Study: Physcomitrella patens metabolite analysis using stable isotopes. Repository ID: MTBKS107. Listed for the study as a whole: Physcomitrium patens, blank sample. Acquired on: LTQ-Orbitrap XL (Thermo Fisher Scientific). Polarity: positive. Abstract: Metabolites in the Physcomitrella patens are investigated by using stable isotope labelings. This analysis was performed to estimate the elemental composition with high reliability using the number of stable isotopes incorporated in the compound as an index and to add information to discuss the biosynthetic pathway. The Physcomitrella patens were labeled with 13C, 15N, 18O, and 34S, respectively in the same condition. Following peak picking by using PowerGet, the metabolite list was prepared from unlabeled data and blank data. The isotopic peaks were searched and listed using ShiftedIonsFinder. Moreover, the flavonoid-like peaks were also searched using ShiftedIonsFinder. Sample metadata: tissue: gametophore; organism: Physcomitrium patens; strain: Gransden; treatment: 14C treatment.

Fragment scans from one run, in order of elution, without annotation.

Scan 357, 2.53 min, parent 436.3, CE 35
Peak m/z | Relative (%)
259.3 | 1
278.5 | 2
391.0 | 100

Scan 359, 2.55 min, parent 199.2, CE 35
Peak m/z | Relative (%)
74.0 | 59
100.1 | 18
111.0 | 2
117.2 | 5
121.1 | 1
127.1 | 1
139.0 | 1
143.2 | 1
153.1 | 4
155.1 | 2
158.0 | 100
163.2 | 4
171.1 | 3
181.0 | 26
182.2 | 5
183.9 | 2

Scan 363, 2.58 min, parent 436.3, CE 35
Peak m/z | Relative (%)
149.1 | 2
278.8 | 1
390.3 | 14
391.1 | 100
417.6 | 2

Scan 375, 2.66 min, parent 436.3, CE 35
Peak m/z | Relative (%)
149.1 | 2
279.0 | 2
390.9 | 100
415.4 | 1

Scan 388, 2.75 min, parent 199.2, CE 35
Peak m/z | Relative (%)
72.0 | 3
74.0 | 58
100.1 | 24
111.1 | 3
117.1 | 6
121.0 | 2
127.0 | 2
135.2 | 1
139.1 | 3
141.1 | 1
143.0 | 1
153.1 | 3
154.1 | 1
155.1 | 2
158.0 | 100
163.2 | 2
171.1 | 3
178.4 | 3
181.1 | 28
182.1 | 3
184.0 | 2
187.6 | 2

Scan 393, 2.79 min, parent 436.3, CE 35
Peak m/z | Relative (%)
260.5 | 3
279.0 | 1
390.4 | 18
391.1 | 100
417.9 | 2
419.1 | 1

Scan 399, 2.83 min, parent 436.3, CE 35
Peak m/z | Relative (%)
149.1 | 1
260.5 | 1
391.0 | 100
406.1 | 1

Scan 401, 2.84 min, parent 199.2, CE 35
Peak m/z | Relative (%)
74.1 | 64
94.8 | 1
97.1 | 1
100.1 | 30
111.1 | 1
117.1 | 6
126.9 | 2
137.1 | 2
139.2 | 2
141.1 | 2
142.7 | 2
153.1 | 3
154.9 | 2
158.0 | 100
163.2 | 5
171.1 | 2
175.9 | 2
181.0 | 33
182.2 | 6
183.9 | 2
190.0 | 1
195.9 | 1

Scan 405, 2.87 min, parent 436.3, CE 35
Peak m/z | Relative (%)
149.1 | 1
260.7 | 1
391.0 | 100
391.6 | 1
394.8 | 1
417.8 | 1

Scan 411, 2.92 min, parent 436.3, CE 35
Peak m/z | Relative (%)
149.0 | 2
260.4 | 2
380.3 | 1
391.0 | 100
394.8 | 2

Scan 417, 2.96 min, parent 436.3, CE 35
Peak m/z | Relative (%)
149.1 | 2
299.0 | 1
390.4 | 12
391.0 | 100
394.9 | 2
418.6 | 1

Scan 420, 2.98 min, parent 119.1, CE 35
Peak m/z | Relative (%)
60.1 | 59
69.1 | 18
70.1 | 1
75.0 | 9
79.0 | 1
91.1 | 10
98.5 | 100
99.2 | 1
101.0 | 10
107.4 | 32
108.0 | 1
110.0 | 9
119.1 | 4

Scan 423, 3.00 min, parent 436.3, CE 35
Peak m/z | Relative (%)
149.1 | 2
260.6 | 1
279.0 | 2
390.3 | 10
391.0 | 100
394.8 | 2
407.7 | 1
417.9 | 2

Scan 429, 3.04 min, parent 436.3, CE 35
Peak m/z | Relative (%)
149.0 | 1
390.9 | 100

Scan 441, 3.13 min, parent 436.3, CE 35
Peak m/z | Relative (%)
390.5 | 21
391.1 | 100
417.9 | 2

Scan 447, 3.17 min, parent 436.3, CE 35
Peak m/z | Relative (%)
149.2 | 2
391.0 | 100
394.7 | 1
417.6 | 1

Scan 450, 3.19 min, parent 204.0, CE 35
Peak m/z | Relative (%)
148.2 | 1
158.0 | 2
160.2 | 3
163.0 | 100
168.0 | 1
169.1 | 1
176.2 | 2
180.3 | 2
181.0 | 27
183.4 | 3
186.2 | 6
187.0 | 6

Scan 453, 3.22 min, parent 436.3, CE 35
Peak m/z | Relative (%)
149.1 | 1
390.9 | 100

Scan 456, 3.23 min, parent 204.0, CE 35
Peak m/z | Relative (%)
114.1 | 1
126.1 | 1
145.1 | 1
158.1 | 3
160.1 | 3
163.0 | 100
167.7 | 1
176.1 | 1
180.9 | 25
183.5 | 2
186.1 | 5
187.0 | 4
192.4 | 1

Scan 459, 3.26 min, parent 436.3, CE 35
Peak m/z | Relative (%)
356.8 | 1
391.0 | 100
394.9 | 1
399.2 | 1
417.8 | 1

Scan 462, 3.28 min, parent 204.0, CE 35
Peak m/z | Relative (%)
114.1 | 1
126.1 | 1
158.1 | 3
160.1 | 3
163.1 | 100
168.1 | 3
175.9 | 2
181.0 | 26
183.2 | 3
186.2 | 5
187.1 | 8

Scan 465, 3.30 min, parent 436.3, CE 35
Peak m/z | Relative (%)
260.3 | 1
279.0 | 2
391.0 | 100
395.1 | 1
426.8 | 1

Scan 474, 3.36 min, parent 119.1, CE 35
Peak m/z | Relative (%)
60.0 | 100
69.1 | 16
75.1 | 8
91.0 | 11
98.5 | 69
101.0 | 7
107.4 | 16
110.0 | 5
119.0 | 3

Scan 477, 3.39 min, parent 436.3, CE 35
Peak m/z | Relative (%)
149.1 | 1
260.4 | 1
390.9 | 100
394.8 | 2

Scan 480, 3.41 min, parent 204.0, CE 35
Peak m/z | Relative (%)
114.1 | 2
126.0 | 2
158.1 | 3
160.2 | 3
163.1 | 100
168.1 | 3
176.2 | 1
181.0 | 27
183.6 | 1
186.1 | 9
187.0 | 11

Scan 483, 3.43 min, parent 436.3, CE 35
Peak m/z | Relative (%)
259.9 | 1
278.7 | 1
353.9 | 1
390.4 | 18
391.1 | 100
394.8 | 1

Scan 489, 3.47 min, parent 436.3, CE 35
Peak m/z | Relative (%)
149.0 | 1
260.7 | 1
391.0 | 100

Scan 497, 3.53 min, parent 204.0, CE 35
Peak m/z | Relative (%)
114.0 | 2
138.0 | 1
158.1 | 2
160.0 | 4
163.0 | 100
168.1 | 1
176.1 | 2
181.0 | 28
183.2 | 1
186.0 | 6
186.9 | 8

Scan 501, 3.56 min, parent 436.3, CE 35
Peak m/z | Relative (%)
149.2 | 2
260.0 | 1
278.8 | 2
391.0 | 100
394.9 | 2
420.8 | 1

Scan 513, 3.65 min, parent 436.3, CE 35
Peak m/z | Relative (%)
390.9 | 100
418.1 | 2
427.0 | 1

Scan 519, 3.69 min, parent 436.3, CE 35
Peak m/z | Relative (%)
149.2 | 1
279.0 | 2
390.9 | 100
418.1 | 2

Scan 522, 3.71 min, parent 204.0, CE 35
Peak m/z | Relative (%)
114.1 | 2
126.1 | 2
156.0 | 1
158.1 | 3
160.0 | 1
163.0 | 100
168.1 | 3
169.1 | 2
176.1 | 1
181.0 | 25
183.3 | 3
186.0 | 7
187.0 | 6
192.1 | 1

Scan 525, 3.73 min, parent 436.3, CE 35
Peak m/z | Relative (%)
391.0 | 100
394.7 | 1

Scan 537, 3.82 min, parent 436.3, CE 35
Peak m/z | Relative (%)
149.1 | 2
278.8 | 1
390.3 | 8
391.1 | 100

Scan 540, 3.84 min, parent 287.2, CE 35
Peak m/z | Relative (%)
86.2 | 46
97.1 | 7
98.8 | 7
111.0 | 8
114.2 | 7
126.0 | 14
130.1 | 47
132.2 | 46
159.1 | 12
164.8 | 7
169.2 | 7
175.1 | 49
182.2 | 37
200.1 | 54
201.3 | 8
203.1 | 9
205.1 | 7
223.0 | 9
225.0 | 34
227.9 | 27
229.0 | 15
231.2 | 14
240.1 | 7
241.2 | 65
243.1 | 7
245.5 | 14
246.7 | 30
251.0 | 17
255.0 | 14
264.1 | 7
264.8 | 11
269.1 | 100
269.9 | 10
271.1 | 40
276.0 | 18
287.2 | 19

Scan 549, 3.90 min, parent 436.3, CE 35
Peak m/z | Relative (%)
149.1 | 1
260.5 | 2
390.5 | 25
391.1 | 100
395.9 | 1
417.7 | 1

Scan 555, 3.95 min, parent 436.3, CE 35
Peak m/z | Relative (%)
390.9 | 100
403.9 | 1
417.7 | 1

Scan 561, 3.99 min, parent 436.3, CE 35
Peak m/z | Relative (%)
149.0 | 1
260.1 | 2
260.8 | 1
278.5 | 1
279.2 | 1
377.0 | 1
390.3 | 8
391.0 | 100

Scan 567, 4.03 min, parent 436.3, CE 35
Peak m/z | Relative (%)
390.3 | 11
391.1 | 100

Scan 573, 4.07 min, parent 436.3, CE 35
Peak m/z | Relative (%)
390.9 | 100
417.9 | 1
418.9 | 1
